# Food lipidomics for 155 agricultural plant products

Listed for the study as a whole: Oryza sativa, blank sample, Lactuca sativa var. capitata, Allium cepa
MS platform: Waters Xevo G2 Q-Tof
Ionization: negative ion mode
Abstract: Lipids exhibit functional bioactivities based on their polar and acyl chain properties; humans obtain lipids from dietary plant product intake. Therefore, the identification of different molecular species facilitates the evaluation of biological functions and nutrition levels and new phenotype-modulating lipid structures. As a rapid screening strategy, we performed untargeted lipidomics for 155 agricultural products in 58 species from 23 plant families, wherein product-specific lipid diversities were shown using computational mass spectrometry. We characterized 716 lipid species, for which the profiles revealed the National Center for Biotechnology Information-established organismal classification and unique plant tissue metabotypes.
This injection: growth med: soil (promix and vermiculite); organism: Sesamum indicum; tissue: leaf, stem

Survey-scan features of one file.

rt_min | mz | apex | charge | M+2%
1.47 | 133.012 | 1.2e2 | - | -
1.48 | 106.040 | 3.9e2 | - | -
1.48 | 195.808 | 2.2e2 | - | -
1.48 | 263.893 | 1.3e2 | - | -
1.48 | 320.718 | 3.4e2 | - | -
1.49 | 261.894 | 3.4e2 | - | -
1.49 | 199.808 | 1.7e2 | - | -
1.49 | 182.840 | 1.3e2 | - | -
1.49 | 295.224 | 1.4e2 | - | -
1.50 | 472.347 | 4.6e2 | - | -
1.50 | 116.928 | 1.4e2 | - | -
1.50 | 481.259 | 4.7e2 | - | -
1.50 | 320.715 | 3.3e2 | - | -
1.50 | 162.837 | 1.5e2 | - | -
1.51 | 560.309 | 3.6e2 | - | -
1.51 | 549.283 | 2.6e2 | - | -
1.51 | 318.718 | 1.7e2 | - | -
1.51 | 514.320 | 1.3e2 | - | -
1.53 | 221.843 | 6.8e2 | - | -
1.53 | 326.186 | 6.1e2 | - | -
1.53 | 481.252 | 2.5e2 | - | -
1.53 | 162.841 | 2.3e2 | - | -
1.54 | 470.338 | 4.1e2 | - | -
1.54 | 555.279 | 2.2e2 | - | -
1.54 | 137.005 | 1.3e2 | - | -
1.54 | 235.919 | 1.6e2 | - | -
1.54 | 155.951 | 1.3e2 | - | -
1.54 | 101.932 | 5.1e2 | - | -
1.55 | 197.805 | 6.1e2 | - | -
1.55 | 664.308 | 2.6e2 | - | -
1.55 | 116.928 | 1.5e2 | - | -
1.56 | 199.804 | 4.4e2 | - | -
1.56 | 195.815 | 3.6e2 | - | -
1.57 | 320.717 | 3.6e2 | - | -
1.57 | 477.104 | 1.9e2 | - | -
1.57 | 221.839 | 5.5e2 | - | -
1.57 | 158.975 | 4.1e2 | - | -
1.57 | 133.015 | 2.1e2 | - | -
1.57 | 324.710 | 4.3e2 | - | -
1.57 | 255.823 | 3.3e2 | - | -
1.57 | 144.880 | 1.8e2 | - | -
1.57 | 206.974 | 1.2e2 | - | -
1.58 | 470.333 | 3.8e2 | - | -
1.58 | 318.721 | 1.4e2 | - | -
1.59 | 162.838 | 2.2e2 | - | -
1.59 | 146.937 | 1.3e2 | - | -
1.59 | 559.311 | 4.5e2 | 1 | -
1.59 | 158.978 | 4.0e2 | - | -
1.59 | 116.027 | 1.4e2 | - | -
1.60 | 483.275 | 5.0e2 | - | -
1.61 | 195.810 | 5.6e2 | - | -
1.61 | 133.016 | 2.0e2 | - | -
1.61 | 279.905 | 1.9e2 | - | -
1.61 | 576.313 | 1.9e2 | - | -
1.62 | 257.822 | 2.3e2 | - | -
1.62 | 885.485 | 1.9e2 | - | -
1.62 | 658.405 | 1.8e2 | - | -
1.63 | 221.838 | 4.3e2 | - | -
1.63 | 255.821 | 1.9e2 | - | -
1.63 | 144.876 | 1.8e2 | - | -
1.64 | 142.882 | 5.3e2 | - | -
1.64 | 263.887 | 2.4e2 | - | -
1.64 | 318.725 | 1.6e2 | - | -
1.64 | 299.861 | 1.4e2 | - | -
1.64 | 109.040 | 4.2e2 | - | -
1.64 | 106.043 | 2.7e2 | - | -
1.64 | 257.818 | 2.5e2 | - | -
1.65 | 854.828 | 2.3e2 | - | -
1.65 | 118.921 | 2.0e2 | - | -
1.65 | 199.801 | 2.0e2 | - | -
1.65 | 123.055 | 1.7e2 | - | -
1.66 | 116.929 | 1.2e2 | - | -
1.66 | 581.304 | 2.2e2 | - | -
1.67 | 694.190 | 4.0e2 | - | -
1.67 | 197.805 | 2.8e2 | - | -
1.68 | 107.025 | 2.4e2 | - | -
1.69 | 634.192 | 5.4e2 | - | -
1.70 | 768.443 | 1.3e2 | - | -
1.71 | 158.976 | 6.6e2 | - | -
1.71 | 324.708 | 2.0e2 | - | -
1.71 | 101.934 | 1.9e2 | - | -
1.71 | 133.016 | 1.9e2 | - | -
1.72 | 717.283 | 6.1e2 | - | -
1.72 | 133.042 | 1.5e2 | - | -
1.73 | 1035.592 | 3.9e2 | - | -
1.73 | 539.340 | 3.9e2 | - | -
1.73 | 619.278 | 2.4e2 | - | -
1.74 | 624.243 | 2.6e2 | - | -
1.74 | 1470.976 | 2.4e2 | 1 | -
1.74 | 609.386 | 2.3e2 | - | -
1.74 | 111.008 | 4.9e2 | - | -
1.74 | 966.689 | 3.5e2 | - | -
1.74 | 590.253 | 2.4e2 | - | -
1.75 | 539.329 | 6.3e2 | - | -
1.75 | 632.179 | 4.9e2 | - | -
1.75 | 571.271 | 2.5e2 | - | -
1.75 | 529.307 | 2.0e2 | - | -
1.75 | 1070.572 | 1.8e2 | - | -
1.75 | 572.305 | 1.8e2 | - | -
1.75 | 591.243 | 1.2e2 | - | -
